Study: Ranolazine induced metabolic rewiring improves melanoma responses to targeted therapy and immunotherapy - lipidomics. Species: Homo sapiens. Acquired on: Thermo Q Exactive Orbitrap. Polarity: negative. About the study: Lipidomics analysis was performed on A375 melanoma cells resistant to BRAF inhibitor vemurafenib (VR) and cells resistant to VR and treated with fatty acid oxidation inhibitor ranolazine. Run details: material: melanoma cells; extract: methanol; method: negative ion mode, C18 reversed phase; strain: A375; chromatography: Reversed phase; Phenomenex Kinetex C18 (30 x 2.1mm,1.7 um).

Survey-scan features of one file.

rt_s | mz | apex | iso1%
2 | 269.103 | 6.9e3 | -
4 | 238.156 | 6.9e3 | -
4 | 166.050 | 6.7e3 | -
4 | 232.061 | 8.9e3 | -
4 | 267.124 | 5.9e3 | -
4 | 214.108 | 9.1e3 | -
5 | 593.122 | 7.0e3 | -
5 | 185.129 | 6.4e3 | -
6 | 255.251 | 7.2e3 | -
6 | 214.098 | 6.4e3 | -
6 | 301.130 | 8.6e3 | -
6 | 283.281 | 7.6e3 | -
6 | 373.187 | 7.6e3 | -
6 | 186.077 | 7.4e3 | -
6 | 303.145 | 6.1e3 | -
6 | 246.824 | 6.0e3 | -
7 | 299.006 | 8.2e3 | -
7 | 216.114 | 7.3e3 | -
7 | 158.071 | 7.3e3 | -
7 | 256.120 | 7.0e3 | -
7 | 204.077 | 6.4e3 | -
7 | 288.182 | 5.5e3 | -
7 | 235.134 | 8.5e3 | -
7 | 202.108 | 7.6e3 | -
7 | 219.088 | 6.9e3 | -
7 | 329.234 | 6.5e3 | -
7 | 195.066 | 5.9e3 | -
7 | 145.076 | 5.4e3 | -
8 | 130.058 | 7.1e3 | -
8 | 145.051 | 1.1e4 | -
8 | 230.977 | 8.6e3 | -
8 | 143.990 | 7.0e3 | -
8 | 236.870 | 6.3e3 | -
9 | 151.075 | 7.9e3 | -
9 | 128.070 | 7.3e3 | -
9 | 218.876 | 7.3e3 | -
9 | 283.155 | 7.1e3 | -
9 | 192.981 | 5.8e3 | -
10 | 237.974 | 1.1e4 | -
10 | 345.156 | 7.3e3 | -
10 | 287.114 | 7.2e3 | -
10 | 284.162 | 7.3e3 | -
10 | 133.051 | 6.4e3 | -
10 | 313.166 | 7.5e3 | -
10 | 183.004 | 6.9e3 | -
18 | 272.883 | 1.6e5 | -
19 | 141.052 | 1.2e5 | -
23 | 316.979 | 5.5e4 | -
23 | 194.946 | 4.9e4 | -
23 | 399.980 | 6.1e4 | -
23 | 381.010 | 4.7e4 | -
23 | 242.080 | 3.9e4 | -
23 | 457.939 | 3.0e4 | -
23 | 337.236 | 5.4e4 | -
23 | 241.073 | 2.9e4 | -
23 | 179.975 | 2.8e4 | -
24 | 173.104 | 4.2e4 | -
24 | 505.989 | 3.5e4 | -
24 | 161.893 | 2.3e4 | -
25 | 299.006 | 5.7e4 | -
25 | 229.012 | 3.9e4 | -
25 | 242.176 | 3.5e4 | -
25 | 426.022 | 3.4e4 | -
25 | 354.062 | 3.4e4 | -
25 | 174.886 | 1.8e4 | -
25 | 164.956 | 2.3e4 | -
25 | 283.029 | 2.1e4 | -
25 | 308.073 | 1.6e4 | -
26 | 317.977 | 6.9e4 | -
26 | 162.892 | 5.3e4 | -
26 | 159.893 | 3.8e4 | -
27 | 158.892 | 2.2e4 | -
27 | 259.023 | 2.2e4 | -
27 | 211.001 | 2.0e4 | -
27 | 234.125 | 1.5e4 | -
27 | 136.050 | 1.3e4 | -
27 | 253.144 | 1.1e4 | -
27 | 160.892 | 3.6e4 | -
27 | 235.978 | 3.1e4 | -
27 | 133.040 | 1.0e4 | -
27 | 309.206 | 8.4e3 | -
28 | 231.091 | 1.2e4 | -
28 | 141.028 | 1.1e4 | -
28 | 298.943 | 5.1e4 | -
28 | 160.935 | 3.7e4 | -
28 | 189.863 | 1.2e4 | -
28 | 223.145 | 1.1e4 | -
29 | 176.980 | 1.1e4 | -
29 | 174.067 | 1.1e4 | -
29 | 182.950 | 2.7e4 | -
29 | 128.034 | 2.2e4 | -
30 | 196.854 | 9.7e3 | -
30 | 211.059 | 9.3e3 | -
30 | 293.176 | 8.4e3 | -
30 | 192.958 | 5.0e4 | -
30 | 212.927 | 3.3e4 | -
30 | 213.926 | 3.0e4 | -
30 | 177.859 | 2.7e4 | -
30 | 662.103 | 2.0e4 | -
30 | 194.955 | 1.7e4 | -
